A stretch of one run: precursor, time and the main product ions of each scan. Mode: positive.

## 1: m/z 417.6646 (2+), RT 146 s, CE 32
mz,intensity
272.124,8
246.144,13
244.129,8
227.102,6
226.120,4
173.056,8
147.077,100
145.061,4
130.050,33
101.071,4
84.044,6
72.081,39

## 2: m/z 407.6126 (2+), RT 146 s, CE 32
mz,intensity
773.348,15
399.102,26
398.668,49
398.169,100
389.650,14
356.165,16
355.163,20
262.141,12
240.138,13
133.061,19
129.103,42
102.055,43
101.072,16
88.039,23
84.081,22
84.045,50
72.081,32
70.066,13

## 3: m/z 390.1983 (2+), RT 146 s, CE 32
mz,intensity
390.199,28
373.172,55
372.188,46
262.137,6
257.160,3
240.134,45
239.150,46
223.108,3
222.124,11
195.115,3
139.087,4
129.102,100
128.083,6
110.071,5
84.081,22
84.045,6
83.060,12

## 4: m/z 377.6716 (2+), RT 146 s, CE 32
mz,intensity
454.234,9
377.671,18
373.172,52
355.161,40
337.149,34
284.089,7
240.135,43
227.065,9
226.120,11
222.124,10
181.061,13
129.102,100
110.072,18
88.040,10
84.081,26
84.045,44
72.081,57
70.029,7

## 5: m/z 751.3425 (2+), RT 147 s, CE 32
mz,intensity
751.345,100
742.839,5
742.370,5
700.338,3
677.819,6
666.290,7
598.523,3
470.245,5
442.614,3
413.219,3
308.173,4
290.164,8
225.099,3
158.352,3
143.120,3
110.071,43

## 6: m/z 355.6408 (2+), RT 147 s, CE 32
mz,intensity
355.640,4
337.150,8
284.087,10
238.082,4
227.066,7
226.120,6
210.086,4
209.054,4
181.061,12
173.055,4
139.051,5
129.102,21
116.071,12
110.072,7
84.044,19
72.081,100
70.065,26
55.054,5

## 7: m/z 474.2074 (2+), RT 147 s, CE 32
mz,intensity
704.328,16
492.667,11
465.695,10
445.238,21
352.367,11
244.094,22
226.085,14
217.408,12
209.141,20
185.779,10
161.303,9
157.097,10
133.061,47
129.103,33
110.072,100
88.039,24
84.081,23
84.044,17

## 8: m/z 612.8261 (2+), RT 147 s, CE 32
mz,intensity
612.828,100
604.799,6
604.311,16
585.241,7
584.240,14
515.220,11
498.196,26
497.206,6
490.261,6
243.156,6
227.067,5
226.123,10
209.094,15
208.109,6
129.102,30
115.087,7
112.087,13
110.071,11

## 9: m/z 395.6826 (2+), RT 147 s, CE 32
mz,intensity
390.201,17
373.171,52
372.189,17
355.160,62
337.150,29
284.089,13
262.139,44
240.134,41
239.152,17
227.065,19
181.062,15
134.045,18
129.102,100
102.055,23
101.071,14
84.081,34
84.045,56
72.081,69

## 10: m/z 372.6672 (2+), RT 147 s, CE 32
mz,intensity
501.245,33
386.210,13
356.143,11
355.640,28
334.637,10
326.121,14
255.110,11
244.093,13
226.084,11
216.097,20
196.062,12
116.071,75
112.087,11
102.055,14
88.039,27
87.055,38
70.065,100
70.029,10

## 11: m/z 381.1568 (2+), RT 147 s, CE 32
mz,intensity
502.201,13
484.176,7
286.123,9
277.616,8
260.125,19
244.093,21
242.115,9
227.067,10
185.092,9
163.071,23
157.097,6
145.061,6
133.061,37
88.039,21
84.044,7
76.039,9
70.065,100
60.045,18

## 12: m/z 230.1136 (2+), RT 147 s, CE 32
mz,intensity
304.161,28
286.151,34
220.447,25
215.915,28
213.089,34
212.101,36
207.065,37
196.060,82
195.079,35
185.908,38
175.118,58
171.077,39
156.587,92
136.905,23
128.071,30
116.071,41
110.060,100
84.045,64

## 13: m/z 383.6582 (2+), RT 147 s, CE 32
mz,intensity
744.327,4
386.214,5
383.658,100
375.146,4
355.157,6
335.631,3
335.131,12
284.088,3
227.066,3
129.103,4
110.072,14
102.055,3
88.039,4
84.080,4
84.045,9
72.081,15
70.065,7
56.050,3

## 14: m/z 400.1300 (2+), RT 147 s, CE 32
mz,intensity
400.129,100
391.618,7
391.122,14
371.618,12
343.119,9
342.615,28
342.095,9
334.104,8
333.609,8
305.097,7
254.123,7
196.060,6
116.071,8
110.072,11
88.039,8
84.044,8
72.081,8
70.065,12

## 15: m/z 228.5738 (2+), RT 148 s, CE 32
mz,intensity
247.012,8
230.999,13
228.573,10
220.060,9
213.923,16
206.564,17
206.063,100
201.923,25
197.550,17
196.921,7
183.912,78
178.560,9
171.060,7
169.555,18
157.555,14
142.087,11
102.055,9
84.045,16

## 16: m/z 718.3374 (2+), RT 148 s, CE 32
mz,intensity
1199.547,6
1084.514,2
784.411,6
718.340,100
709.826,4
709.334,5
654.288,4
652.270,3
532.322,5
404.226,2
352.162,3
334.151,3
253.094,3
237.135,12
209.140,24
164.118,11
138.066,2
110.071,41

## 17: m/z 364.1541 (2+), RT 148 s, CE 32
mz,intensity
355.643,9
355.154,8
354.657,11
320.637,5
298.603,5
196.062,6
181.061,8
129.103,6
116.071,46
112.088,9
110.072,12
102.055,8
88.039,30
87.055,11
84.081,8
84.044,26
70.065,100
70.029,7

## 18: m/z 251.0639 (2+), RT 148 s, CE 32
mz,intensity
320.951,3
251.065,78
236.991,3
234.043,6
223.108,6
216.031,12
205.043,3
144.012,6
139.037,11
136.077,6
135.017,100
110.071,4
98.985,4

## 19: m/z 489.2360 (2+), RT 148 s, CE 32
mz,intensity
489.239,100
480.235,5
474.732,11
474.232,29
432.713,4
262.140,10
228.134,4
201.086,4
183.077,5
175.120,12
173.092,9
143.082,4
129.102,9
125.072,6
112.087,5
84.081,5
72.081,4
70.066,6

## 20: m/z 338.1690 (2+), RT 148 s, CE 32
mz,intensity
431.263,22
355.161,61
275.171,33
258.145,100
257.161,29
240.136,17
239.150,13
227.067,23
199.072,13
181.061,25
147.113,67
130.086,42
129.102,86
102.055,30
101.071,23
84.081,47
84.045,78
72.081,83

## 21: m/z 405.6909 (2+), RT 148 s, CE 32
mz,intensity
465.169,10
433.247,7
405.693,100
397.671,16
397.179,12
396.678,14
378.136,19
370.171,10
352.657,20
350.144,9
343.652,7
285.656,8
240.134,10
218.150,11
129.102,51
110.071,66
84.081,44
84.044,18

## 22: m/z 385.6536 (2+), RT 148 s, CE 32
mz,intensity
385.652,100
377.137,18
376.644,31
368.228,8
292.621,25
289.162,8
284.106,21
283.616,20
226.595,21
159.075,8
141.066,15
129.102,39
110.071,33
102.054,8
84.081,61
84.045,27
72.081,10
70.065,16

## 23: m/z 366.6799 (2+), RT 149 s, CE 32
mz,intensity
547.290,11
546.288,65
431.266,13
275.173,13
258.146,27
257.162,15
187.071,53
159.077,100
147.114,16
141.066,87
130.087,13
129.103,32
124.039,23
102.055,38
101.072,14
84.082,15
84.045,31
72.081,30

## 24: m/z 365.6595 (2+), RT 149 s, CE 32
mz,intensity
616.258,11
557.192,8
501.237,33
387.166,9
386.202,10
255.111,9
185.056,23
159.076,10
141.066,8
138.055,8
116.071,62
112.087,9
110.071,15
88.039,23
87.055,48
85.028,9
70.065,100
70.029,21

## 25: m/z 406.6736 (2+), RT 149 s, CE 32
mz,intensity
461.245,30
406.676,43
398.184,38
397.668,55
383.690,27
383.439,49
132.077,26
129.102,89
110.071,62
106.050,35
102.055,21
101.071,24
88.040,36
87.055,51
86.096,89
84.081,68
84.044,100
60.045,28

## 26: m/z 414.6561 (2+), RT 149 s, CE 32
mz,intensity
414.656,100
406.148,25
405.651,80
396.647,14
350.132,35
348.138,47
339.624,15
339.135,36
292.621,38
284.111,23
283.614,29
260.614,15
226.102,35
129.102,19
110.071,21
102.055,17
84.081,28
84.045,36

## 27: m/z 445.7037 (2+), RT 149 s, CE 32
mz,intensity
445.705,19
437.692,26
437.192,100
436.699,58
428.187,10
363.171,22
276.155,17
240.097,12
212.103,21
195.084,24
167.091,13
136.076,69
129.102,35
110.071,61
102.055,12
84.081,28
84.044,44
83.060,11

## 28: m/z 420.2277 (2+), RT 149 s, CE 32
mz,intensity
420.225,100
411.716,8
411.220,6
355.704,6
352.200,12
351.698,56
343.184,5
342.694,8
295.156,14
291.182,6
287.176,6
156.077,16
115.087,5
110.071,41
102.055,9
86.096,7
84.045,12
70.065,6

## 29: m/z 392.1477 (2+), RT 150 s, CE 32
mz,intensity
540.206,76
383.630,22
383.134,43
382.636,99
374.129,20
343.113,23
299.069,20
282.039,20
254.126,46
254.046,30
244.092,27
149.023,100
133.060,81
129.102,19
110.071,42
88.039,68
84.044,33
70.065,54

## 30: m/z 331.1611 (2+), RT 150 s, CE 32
mz,intensity
390.197,19
373.172,25
372.190,20
262.140,23
240.134,30
239.152,21
226.119,37
173.057,17
145.061,21
134.045,13
129.102,100
127.051,11
110.072,11
101.071,12
88.040,12
84.081,28
72.081,78
70.029,42

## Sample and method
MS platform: Thermo Q Exactive HF-X Orbitrap
Run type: pooled QC
Sample: material: Seminal plasma; chromatography: Reversed phase; Acquity UPLC HSS T3 C18 (100 x 2.1mm, 1.8um)
Title: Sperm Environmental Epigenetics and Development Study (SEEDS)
